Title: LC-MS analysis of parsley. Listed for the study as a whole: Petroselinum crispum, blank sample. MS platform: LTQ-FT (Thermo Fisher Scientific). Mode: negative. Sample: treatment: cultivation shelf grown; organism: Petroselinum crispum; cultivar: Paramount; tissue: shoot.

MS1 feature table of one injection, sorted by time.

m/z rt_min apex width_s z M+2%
631.197 29.08 2.1e4 22 - -
639.258 29.08 1.8e4 22 - -
117.439 29.08 1.5e4 13 - -
385.135 29.08 1.1e4 81 - -
785.271 29.11 1.1e5 15 1 22
789.304 29.11 8.2e4 19 1 -
679.213 29.11 5.3e4 13 - -
640.094 29.11 3.8e4 15 - -
935.191 29.11 2.9e4 15 - -
433.135 29.11 2.6e4 18 - -
329.065 29.11 1.9e4 43 - -
1120.619 29.11 1.7e4 37 - -
748.652 29.11 1.1e4 37 - -
600.215 29.17 1.4e5 15 - -
697.293 29.17 6.5e4 11 1 -
724.230 29.17 6.2e4 16 1 -
479.141 29.17 6.1e4 18 - -
676.196 29.17 5.5e4 11 - -
382.100 29.17 4.6e4 31 - -
585.203 29.17 3.0e4 43 - -
689.251 29.17 2.4e4 13 - -
359.134 29.17 1.6e4 25 - -
747.104 29.17 1.2e4 22 - -
353.146 29.21 1.0e5 16 1 -
627.252 29.21 3.5e4 14 - -
449.201 29.21 3.5e4 14 - -
549.146 29.21 3.1e4 48 - -
306.119 29.21 2.7e4 34 - -
416.141 29.21 1.7e4 18 - -
291.109 29.25 1.4e4 19 - -
705.276 29.25 1.3e4 44 - -
663.270 29.25 1.2e4 29 - -
297.119 29.25 1.2e4 72 - -
379.161 29.30 3.5e4 48 - -
341.091 29.30 1.2e4 14 - -
355.107 29.37 2.9e4 18 - -
369.177 29.37 1.3e4 15 - -
539.200 29.37 1.2e4 46 - -
456.178 29.37 9.8e3 74 - -
351.130 29.44 1.4e5 44 1 -
445.097 29.44 1.7e4 19 - -
366.082 29.44 1.0e4 36 - -
537.182 29.51 9.7e4 19 1 -
715.302 29.51 7.0e4 22 1 -
381.177 29.51 4.3e4 28 - -
491.174 29.51 2.4e4 15 - -
395.156 29.51 1.9e4 75 - -
451.182 29.51 1.2e4 35 - -
518.839 29.51 9.6e3 22 - -
363.166 29.56 1.0e5 22 1 -
497.187 29.56 9.8e4 22 1 -
426.161 29.56 8.5e4 18 - -
476.141 29.56 3.5e4 18 - -
511.201 29.56 3.2e4 49 1 -
493.129 29.56 2.5e4 18 - -
763.319 29.56 2.4e4 19 - -
717.311 29.56 2.4e4 11 - -
481.194 29.56 2.2e4 22 - -
237.044 29.56 1.9e4 18 - -
531.194 29.56 1.4e4 29 - -
467.177 29.56 1.1e4 42 - -
719.280 29.56 1.0e4 15 - -
747.093 29.56 1.0e4 60 - -
643.281 29.61 5.9e4 21 1 -
619.245 29.61 3.2e4 13 - -
877.363 29.61 2.0e4 32 - -
661.250 29.61 1.3e4 29 - -
473.185 29.61 1.2e4 25 - -
413.165 29.67 2.2e4 13 - -
469.157 29.67 1.7e4 43 - -
433.172 29.67 1.5e4 26 - -
455.176 29.73 5.5e4 20 - -
795.291 29.73 4.7e4 17 - -
443.176 29.73 1.8e4 53 - -
863.245 29.78 1.6e5 13 1 -
565.140 29.78 8.9e4 17 1 -
494.114 29.78 6.0e4 17 - -
321.119 29.78 3.7e4 21 - -
467.096 29.78 2.5e4 34 - -
433.123 29.78 2.2e4 17 - -
331.067 29.78 1.2e4 27 - -
335.135 29.78 1.1e4 17 - -
310.122 29.83 3.8e4 37 - -
337.114 29.83 3.2e4 23 - -
495.206 29.83 2.8e4 32 - -
435.151 29.83 1.9e4 17 - -
629.226 29.83 1.4e4 32 - -
528.229 29.89 4.7e4 33 - -
437.214 29.89 4.7e4 19 - -
389.145 29.89 4.1e4 19 - -
377.145 29.89 3.5e4 23 - -
714.317 29.89 2.9e4 14 - -
323.135 29.89 2.8e4 38 - -
661.256 29.89 2.3e4 14 - -
570.239 29.89 1.4e4 23 - -
509.187 29.96 1.5e5 16 1 -
279.108 29.96 1.2e5 38 1 -
218.103 29.96 1.1e5 34 1 -
498.219 29.96 4.0e4 20 - -
281.098 29.96 1.4e4 30 - -
